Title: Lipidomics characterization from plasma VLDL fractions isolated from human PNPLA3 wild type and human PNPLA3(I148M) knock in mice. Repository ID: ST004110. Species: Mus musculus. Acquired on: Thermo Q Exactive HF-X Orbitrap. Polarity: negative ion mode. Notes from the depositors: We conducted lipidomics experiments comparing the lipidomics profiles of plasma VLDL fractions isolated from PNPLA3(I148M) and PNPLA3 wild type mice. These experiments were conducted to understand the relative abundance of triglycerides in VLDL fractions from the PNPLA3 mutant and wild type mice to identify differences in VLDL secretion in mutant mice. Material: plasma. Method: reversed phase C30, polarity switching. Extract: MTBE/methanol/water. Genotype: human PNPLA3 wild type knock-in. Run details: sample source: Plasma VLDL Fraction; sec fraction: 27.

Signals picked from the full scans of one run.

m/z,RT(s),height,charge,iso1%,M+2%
276.1038,1499,1.0e5,-,-,-
641.5973,1499,8.8e4,-,-,-
485.1627,1499,8.4e4,-,-,-
248.9426,1500,3.2e5,-,-,-
369.1032,1500,2.4e5,-,-,-
737.7037,1500,9.3e4,-,-,-
613.5670,1501,1.3e5,-,-,-
262.9897,1501,1.3e5,-,-,-
456.8978,1501,1.1e5,-,-,-
385.1343,1501,1.0e5,-,-,-
314.1090,1501,1.0e5,-,-,-
585.5349,1501,9.1e4,-,-,-
736.5859,1501,7.8e4,-,-,-
793.6296,1502,1.2e5,-,-,-
852.9651,1502,1.1e5,-,-,-
202.9179,1502,1.1e5,-,-,-
378.9186,1502,8.4e4,-,-,-
258.1217,1502,7.3e4,-,-,-
570.5172,1503,1.9e5,-,-,-
224.9673,1503,2.0e5,-,-,-
535.9350,1503,7.3e4,-,-,-
303.1316,1503,7.2e4,-,-,-
541.4835,1504,3.3e5,-,-,-
264.9345,1504,1.1e5,-,-,-
737.5808,1504,1.1e5,-,-,-
300.1318,1504,8.1e4,-,-,-
246.1212,1504,8.1e4,-,-,-
212.9790,1505,2.2e5,-,-,-
426.9512,1505,1.2e5,-,-,-
494.9711,1505,1.2e5,-,-,-
329.0975,1505,1.1e5,-,-,-
501.4419,1505,1.0e5,-,-,-
510.4978,1505,9.1e4,-,-,-
246.9775,1505,8.7e4,-,-,-
454.4356,1506,1.2e5,-,-,-
467.9481,1506,1.1e5,-,-,-
230.0414,1506,1.0e5,-,-,-
325.0345,1506,7.7e4,-,-,-
385.9391,1507,1.3e5,-,-,-
525.4711,1507,1.1e5,-,-,-
556.8707,1507,8.2e4,-,-,-
482.9578,1508,1.7e5,-,-,-
586.8380,1508,1.5e5,-,-,-
269.1400,1508,1.1e5,-,-,-
248.8279,1508,1.1e5,-,-,-
466.9452,1508,9.6e4,-,-,-
486.9519,1508,9.1e4,-,-,-
341.1085,1508,8.5e4,-,-,-
471.4047,1509,2.1e5,-,-,-
595.5684,1509,1.1e5,-,-,-
919.9066,1509,1.0e5,-,-,-
247.7943,1509,9.3e4,-,-,-
221.1543,1509,8.8e4,-,-,-
649.6517,1509,8.4e4,-,-,-
249.0020,1510,3.4e5,-,-,-
557.8341,1510,2.4e5,-,-,-
248.7307,1510,1.6e5,-,-,-
292.0902,1510,1.1e5,-,-,-
208.0494,1510,1.0e5,-,-,-
496.4827,1510,7.7e4,-,-,-
838.9491,1510,1.2e5,-,-,-
679.6623,1510,1.1e5,-,-,-
681.6404,1510,1.1e5,-,-,-
593.5892,1510,9.8e4,-,-,-
572.8876,1510,9.6e4,-,-,-
714.6247,1510,9.1e4,-,-,-
237.0876,1510,8.3e4,-,-,-
429.3572,1510,8.0e4,-,-,-
494.8532,1510,7.5e4,-,-,-
507.2077,1511,1.9e5,-,-,-
341.1585,1512,8.3e4,-,-,-
548.8834,1512,8.2e4,-,-,-
301.5243,1512,7.8e4,-,-,-
273.1206,1513,1.1e5,-,-,-
249.2190,1513,9.7e4,-,-,-
864.8459,1513,9.6e4,-,-,-
588.8355,1513,9.0e4,-,-,-
780.7526,1514,1.3e5,-,-,-
553.8401,1514,9.5e4,-,-,-
510.8824,1514,9.3e4,-,-,-
231.0487,1514,9.0e4,-,-,-
400.1088,1514,8.9e4,-,-,-
920.9086,1514,8.8e4,-,-,-
239.1289,1514,8.8e4,-,-,-
579.5731,1515,1.1e5,-,-,-
521.9153,1515,1.1e5,-,-,-
229.9373,1515,1.0e5,-,-,-
567.5375,1515,9.7e4,-,-,-
286.1162,1515,8.8e4,-,-,-
572.8224,1515,7.8e4,-,-,-
314.1091,1516,1.2e5,-,-,-
892.8783,1516,1.1e5,-,-,-
485.1622,1516,9.8e4,-,-,-
248.9452,1517,2.6e5,-,-,-
246.1212,1517,1.2e5,-,-,-
303.1318,1517,8.0e4,-,-,-
262.0751,1517,1.6e5,-,-,-
570.8901,1517,9.2e4,-,-,-
253.0890,1518,1.7e5,-,-,-
498.7854,1518,1.3e5,-,-,-
